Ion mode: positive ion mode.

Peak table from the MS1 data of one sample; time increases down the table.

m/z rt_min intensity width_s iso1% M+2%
117.949 0.71 3.2e1 4 - -
110.683 0.71 2.9e1 3 - -
446.803 0.71 2.8e1 4 - -
218.979 0.71 2.7e1 3 - -
1014.680 0.71 2.5e1 2 - -
1013.684 0.71 2.3e1 3 - -
902.697 0.71 2.2e1 4 - -
233.915 0.71 2.1e1 2 - -
110.548 0.71 2.0e1 3 - -
540.836 0.71 2.0e1 3 - -
856.741 0.71 1.5e1 2 - -
296.928 0.72 8.7e1 3 - -
411.895 0.72 8.1e1 4 - -
452.871 0.72 7.3e1 4 - -
557.820 0.72 6.1e1 4 - -
100.030 0.72 5.9e1 5 - -
256.931 0.72 5.7e1 3 - -
499.861 0.72 4.9e1 4 - -
481.825 0.72 4.9e1 3 - -
682.769 0.72 3.6e1 3 - -
123.043 0.72 3.5e1 4 - -
445.800 0.72 3.5e1 4 - -
116.991 0.72 3.1e1 4 - -
783.751 0.72 2.9e1 4 - -
110.265 0.72 2.8e1 3 - -
356.908 0.72 2.5e1 4 - -
441.851 0.73 7.6e1 4 - -
700.745 0.73 6.9e1 5 - -
297.934 0.73 4.1e1 3 - -
215.910 0.74 6.4e1 4 - -
141.962 0.74 5.5e1 3 - -
115.993 0.74 3.6e1 5 - -
116.038 0.84 3.3e1 3 - -
304.137 0.85 4.3e1 3 - -
149.065 0.85 7.4e1 3 - -
305.120 0.85 6.8e1 3 - -
291.114 0.85 3.5e1 3 - -
322.951 0.85 2.7e1 2 - -
134.051 0.86 7.2e1 3 - -
203.048 0.87 7.6e1 4 - -
177.062 0.87 6.6e1 3 - -
491.143 0.91 7.6e1 5 - -
706.110 0.92 8.5e1 3 - -
134.048 0.92 7.4e1 6 - -
1750.366 0.92 6.7e1 2 - -
163.059 0.93 8.5e1 4 - -
885.168 0.93 6.0e1 2 - -
115.041 0.93 4.5e1 3 - -
1049.217 0.93 4.4e1 3 - -
189.035 0.93 3.1e1 5 - -
174.073 0.94 8.5e1 3 - -
264.014 0.94 7.4e1 5 - -
152.058 0.94 6.8e1 2 - -
475.142 0.94 6.4e1 3 - -
322.067 0.94 5.9e1 2 - -
1067.211 0.94 5.9e1 2 - -
175.110 0.94 4.1e1 4 - -
157.017 0.94 2.8e1 6 - -
133.061 0.95 6.6e1 6 - -
728.079 0.95 5.0e1 5 - -
1201.118 0.96 7.7e1 4 - -
461.166 0.96 5.3e1 4 - -
837.055 0.96 5.0e1 2 - -
805.111 0.96 4.9e1 3 - -
776.045 0.96 4.2e1 3 - -
275.987 0.96 2.6e1 4 - -
210.937 0.96 3.2e1 5 - -
1003.021 0.96 2.1e1 3 - -
106.055 0.96 1.6e1 4 - -
169.011 0.98 8.3e1 4 - -
625.019 0.98 5.1e1 4 - -
113.028 0.98 3.3e1 4 - -
125.027 0.98 2.6e1 3 - -
282.930 0.99 2.9e1 4 - -
143.039 0.99 2.7e1 6 - -
141.018 0.99 2.2e1 4 - -
105.116 1.00 1.9e1 4 - -
174.890 1.01 3.4e1 7 - -
222.937 1.01 2.6e1 3 - -
494.985 1.01 2.2e1 5 - -
463.028 1.01 3.3e1 4 - -
652.876 1.01 2.3e1 6 - -
500.996 1.02 4.1e1 6 - -
138.053 1.02 2.4e1 7 - -
265.008 1.03 4.0e1 6 - -
133.064 1.03 3.6e1 4 - -
174.887 1.03 3.3e1 6 - -
805.130 1.03 2.4e1 4 - -
396.008 1.05 3.7e1 9 - -
723.144 1.05 3.3e1 3 - -
127.039 1.05 2.9e1 5 - -
219.021 1.07 2.1e1 3 - -
275.984 1.07 3.1e1 3 - -
247.034 1.08 5.8e1 11 - -
384.067 1.08 2.5e1 3 - -
432.988 1.08 2.2e1 4 - -
115.043 1.08 1.9e1 7 - -
141.961 1.08 1.4e1 8 - -
455.100 1.09 2.0e1 3 - -
123.050 1.10 3.6e1 8 - -
115.046 1.10 2.3e1 4 - -
434.996 1.10 1.4e1 4 - -
305.113 1.12 1.5e1 4 - -
516.979 1.13 2.7e1 4 - -
335.967 1.16 1.8e1 4 - -
215.015 1.18 2.1e1 3 - -
150.058 1.18 1.8e1 4 - -
133.062 1.20 2.7e1 5 - -
127.039 1.20 2.6e1 10 - -
543.088 1.21 6.6e1 4 - -
113.966 1.21 1.9e1 8 - -
325.023 1.22 6.4e1 4 - -
150.061 1.22 2.2e1 4 - -
184.071 1.22 1.4e1 4 - -
128.955 1.22 1.4e1 4 - -
362.981 1.23 5.1e1 5 - -
277.014 1.23 3.8e1 5 - -
111.014 1.23 1.8e1 7 - -
397.018 1.23 1.5e1 5 - -
230.982 1.23 3.7e1 10 - -
148.059 1.24 4.8e1 11 - -
129.022 1.24 3.9e1 6 - -
139.003 1.24 3.1e1 7 - -
365.083 1.27 5.7e1 4 - -
382.062 1.27 5.2e1 5 - -
141.959 1.27 2.9e1 11 - -
147.080 1.28 3.6e1 8 - -
514.092 1.30 5.2e1 4 - -
174.076 1.30 2.7e1 3 - -
152.056 1.32 7.8e1 3 - -
101.027 1.32 2.3e1 4 - -
276.106 1.32 1.7e1 5 - -
161.090 1.33 8.4e1 3 - -
146.093 1.33 7.0e1 2 - -
136.060 1.33 5.4e1 3 - -
130.089 1.33 3.9e1 3 - -
242.548 1.33 2.7e1 2 - -
157.007 1.33 2.4e1 4 - -
124.042 1.34 5.5e1 3 - -
127.044 1.35 2.5e1 4 - -
189.036 1.36 2.5e1 18 - -
158.966 1.37 2.6e1 8 - -
128.954 1.37 2.0e1 3 - -
113.969 1.37 1.8e1 6 - -
165.053 1.39 4.6e1 6 - -
115.042 1.39 2.1e1 5 - -
130.971 1.39 1.7e1 5 - -
123.049 1.40 4.6e1 7 - -
307.017 1.40 2.9e1 4 - -
104.056 1.41 4.5e1 7 - -
134.041 1.41 1.8e1 4 - -
104.060 1.43 3.6e1 6 - -
348.058 1.44 5.8e1 7 - -
134.045 1.44 2.0e1 13 - -
419.941 1.45 2.0e1 4 - -
118.088 1.47 2.0e1 4 - -
222.055 1.50 7.6e1 5 - -
461.943 1.50 4.1e1 3 - -
147.077 1.50 1.9e1 3 - -
450.946 1.51 8.1e1 3 - -
141.019 1.51 8.0e1 5 - -
125.024 1.51 7.9e1 5 - -
405.962 1.51 6.5e1 4 - -
201.951 1.51 1.9e1 4 - -
452.959 1.51 4.4e1 5 - -
392.950 1.51 1.5e1 6 - -
440.953 1.52 8.4e1 4 - -
439.964 1.52 5.3e1 4 - -
394.968 1.52 3.8e1 5 - -
451.961 1.52 2.5e1 5 - -
435.960 1.52 1.9e1 5 - -
230.983 1.53 7.6e1 4 - -
111.011 1.53 7.3e1 5 - -
381.054 1.53 5.5e1 4 - -
147.028 1.53 4.8e1 5 - -
406.122 1.53 4.1e1 5 - -
391.962 1.53 2.8e1 5 - -
157.014 1.54 7.1e1 4 - -
263.948 1.54 3.2e1 4 - -
201.957 1.55 2.8e1 4 - -
674.138 1.55 1.6e1 5 - -
229.146 1.56 6.2e1 5 - -
568.085 1.56 2.2e1 6 - -
148.061 1.57 3.1e1 4 - -
189.038 1.57 1.6e1 6 - -
128.954 1.61 2.1e1 9 - -
246.132 1.61 1.6e1 4 - -
153.039 1.62 1.9e1 2 - -
166.062 1.63 2.9e1 3 - -
143.959 1.63 1.4e1 5 - -
130.051 1.64 6.1e1 14 - -
228.962 1.64 3.9e1 5 - -
261.038 1.64 1.7e1 6 - -
130.970 1.68 2.4e1 16 - -
157.999 1.69 1.5e1 6 - -
141.961 1.72 5.6e1 18 - -
170.083 1.72 2.4e1 7 - -
128.953 1.75 2.3e1 8 - -
348.056 1.76 4.1e1 3 - -
130.052 1.80 7.8e1 8 - -
121.067 1.80 3.6e1 7 - -
124.051 1.80 3.5e1 5 - -
323.067 1.81 8.7e1 4 - -
130.050 1.81 7.9e1 5 - -
348.045 1.81 1.8e1 2 - -
816.212 1.83 3.6e1 3 - -
169.013 1.83 1.7e1 8 - -
113.967 1.84 2.9e1 18 - -
245.064 1.84 2.7e1 4 - -
420.145 1.85 1.7e1 7 - -
159.024 1.85 1.6e1 3 - -
119.052 1.87 5.8e1 5 - -
289.961 1.88 8.2e1 4 32 -
166.056 1.88 8.1e1 4 - -
113.966 1.88 4.2e1 6 - -
242.145 1.88 2.0e1 4 - -
355.055 1.89 6.3e1 3 - -
538.088 1.89 4.4e1 4 - -
189.954 1.89 2.8e1 5 - -
213.115 1.89 2.3e1 4 - -
152.056 1.89 7.9e1 4 - -
219.130 1.89 4.3e1 7 - -
247.119 1.91 4.6e1 5 - -
219.043 1.91 1.7e1 5 - -
170.043 1.92 4.5e1 5 - -
189.119 1.93 5.0e1 4 - -
142.050 1.93 1.9e1 4 - -
462.224 1.96 3.7e1 3 - -
260.152 1.97 5.7e1 6 - -
588.071 1.98 2.9e1 3 - -
219.127 1.99 5.1e1 4 - -
241.145 2.00 5.8e1 7 - -
141.958 2.00 4.1e1 5 - -
916.213 2.00 1.9e1 4 - -
233.146 2.00 5.1e1 4 - -
130.050 2.00 1.5e1 4 - -
311.112 2.01 3.0e1 4 - -
116.074 2.02 4.4e1 4 - -
780.237 2.03 5.5e1 3 39 -
288.194 2.04 3.4e1 4 - -
385.237 2.04 2.0e1 3 - -
193.125 2.05 1.7e1 3 - -
186.076 2.06 1.7e1 2 - -
137.047 2.06 1.6e1 3 - -
348.047 2.07 2.4e1 3 - -
290.163 2.10 1.5e1 4 - -
130.971 2.11 3.8e1 5 - -
347.095 2.11 2.5e1 3 - -
246.137 2.11 2.2e1 3 - -
184.058 2.12 3.4e1 4 - -
241.145 2.13 4.0e1 6 - -
171.028 2.13 3.7e1 4 - -
130.967 2.16 4.1e1 11 - -
186.950 2.16 1.7e1 3 - -
230.155 2.16 2.0e1 3 - -
123.051 2.16 1.6e1 4 - -
478.082 2.17 7.0e1 4 - -
123.048 2.17 2.1e1 5 - -
574.089 2.18 2.7e1 3 - -
568.092 2.19 7.2e1 5 - -
221.083 2.19 2.7e1 4 - -
307.074 2.19 1.8e1 7 - -
481.081 2.21 3.3e1 5 - -
269.099 2.25 4.3e1 3 - -
188.085 2.26 1.5e1 4 - -
203.132 2.27 8.0e1 3 - -
335.108 2.27 4.0e1 4 - -
206.099 2.27 2.3e1 4 - -
358.186 2.27 2.2e1 3 - -
323.050 2.27 1.4e1 4 - -
209.038 2.27 3.6e1 3 - -
158.003 2.29 2.4e1 9 - -
538.087 2.30 8.3e1 4 31 -
140.047 2.30 1.6e1 4 - -
348.157 2.31 1.9e1 5 - -
189.118 2.32 7.5e1 3 - -
286.129 2.33 4.4e1 6 - -
283.118 2.34 6.7e1 3 - -
374.088 2.36 3.2e1 2 - -
139.036 2.36 1.5e1 2 - -
186.955 2.38 2.0e1 8 - -
141.958 2.39 3.9e1 19 - -
162.020 2.40 2.0e1 4 - -
179.043 2.41 5.8e1 8 - -
128.953 2.41 3.7e1 14 - -
158.959 2.42 7.2e1 12 - -
121.087 2.43 2.1e1 5 - -
389.176 2.45 2.4e1 2 - -
111.026 2.45 1.7e1 8 - -
158.960 2.46 7.2e1 13 - -
113.967 2.47 5.2e1 31 - -
158.000 2.48 3.4e1 4 - -
348.156 2.48 1.8e1 3 - -
141.962 2.49 4.3e1 14 - -
338.083 2.49 2.2e1 4 - -
143.118 2.49 1.6e1 3 - -
438.183 2.49 1.5e1 4 - -
116.073 2.51 5.5e1 3 - -
376.147 2.53 1.6e1 4 - -
107.050 2.54 2.2e1 4 - -
149.058 2.55 5.7e1 3 - -
107.053 2.55 2.7e1 4 - -
452.143 2.57 3.3e1 7 - -
395.104 2.58 3.6e1 2 - -
219.125 2.58 2.4e1 3 - -
379.135 2.58 2.2e1 3 - -
111.018 2.58 1.9e1 3 - -
171.023 2.58 1.8e1 4 - -
402.200 2.59 1.8e1 3 - -
338.082 2.60 5.4e1 4 - -
375.173 2.60 2.4e1 3 - -
158.002 2.61 2.7e1 4 - -
143.125 2.63 1.6e1 4 - -
422.133 2.64 2.8e1 3 - -
137.026 2.64 1.8e1 4 - -
404.133 2.65 5.4e1 4 - -
249.119 2.66 7.0e1 3 - -
318.175 2.66 5.1e1 4 - -
274.164 2.66 2.8e1 3 - -
382.141 2.66 3.7e1 4 - -
217.098 2.66 2.5e1 3 - -
221.115 2.70 8.3e1 3 - -
111.026 2.70 1.7e1 4 - -
308.073 2.71 8.5e1 8 - -
422.141 2.71 3.7e1 4 - -
405.141 2.71 3.3e1 8 - -
184.096 2.71 2.4e1 3 - -
128.957 2.72 3.1e1 5 - -
331.180 2.73 3.4e1 4 - -
132.105 2.73 2.3e1 4 - -
186.948 2.73 2.2e1 8 - -
279.124 2.74 7.2e1 3 - -
201.119 2.74 3.6e1 3 - -
173.127 2.74 3.1e1 3 - -
111.023 2.74 2.3e1 7 - -
141.959 2.75 3.3e1 8 - -
171.024 2.75 3.2e1 4 - -
158.001 2.77 2.7e1 7 - -
186.954 2.77 2.0e1 4 - -
260.150 2.78 7.9e1 3 - -
159.023 2.79 4.2e1 4 - -
128.956 2.80 3.5e1 3 - -
259.034 2.84 8.8e1 2 - -
199.058 2.85 1.5e1 3 - -
204.144 2.86 2.4e1 4 - -
816.316 2.88 2.2e1 4 - -
158.006 2.89 3.7e1 7 - -
235.134 2.90 6.7e1 3 - -
158.002 2.90 3.4e1 6 - -
344.161 2.90 2.1e1 4 - -
130.011 2.90 1.5e1 10 - -
186.956 2.91 3.2e1 12 - -
117.938 2.92 1.4e1 2 - -
342.194 2.93 7.9e1 3 - -
243.123 2.93 8.4e1 3 - -
417.211 2.94 1.5e1 4 - -
332.199 2.95 5.6e1 5 - -
141.962 2.98 4.3e1 17 - -
359.209 2.98 3.4e1 4 - -
111.025 2.98 1.7e1 5 - -
229.151 2.99 3.7e1 7 - -
158.007 2.99 2.8e1 5 - -
113.967 2.99 5.2e1 16 - -
130.970 3.00 4.7e1 27 - -
130.968 3.01 5.2e1 52 - -
499.065 3.01 4.1e1 5 - -
158.961 3.02 8.7e1 47 - -
468.128 3.03 1.6e1 3 - -
130.006 3.04 1.5e1 10 - -
102.017 3.05 1.5e1 9 - -
916.147 3.08 1.7e1 3 - -
128.952 3.13 4.1e1 42 - -
158.002 3.13 3.7e1 10 - -
141.959 3.13 3.0e1 6 - -
186.952 3.13 2.2e1 7 - -
348.154 3.14 2.6e1 5 - -
700.091 3.15 7.0e1 3 - -
116.075 3.15 1.9e1 2 - -
263.133 3.19 5.0e1 2 - -
574.201 3.19 4.2e1 3 - -
146.060 3.20 6.3e1 3 - -
483.012 3.22 6.4e1 2 - -
231.060 3.22 3.8e1 3 - -
113.063 3.22 2.4e1 3 - -
249.068 3.23 5.7e1 3 - -
727.144 3.27 6.3e1 3 27 -
141.959 3.27 2.8e1 4 - -
374.204 3.31 3.9e1 2 - -
402.220 3.31 1.5e1 5 - -
110.023 3.31 1.4e1 4 - -
186.954 3.32 2.6e1 8 - -
102.017 3.32 1.5e1 5 - -
265.144 3.34 6.7e1 2 - -
757.152 3.34 5.0e1 3 - -
141.959 3.34 3.7e1 12 - -
222.111 3.34 1.9e1 4 - -
232.169 3.35 5.4e1 3 - -
263.134 3.36 5.2e1 3 - -
731.130 3.36 1.7e1 3 - -
190.042 3.38 2.3e1 3 - -
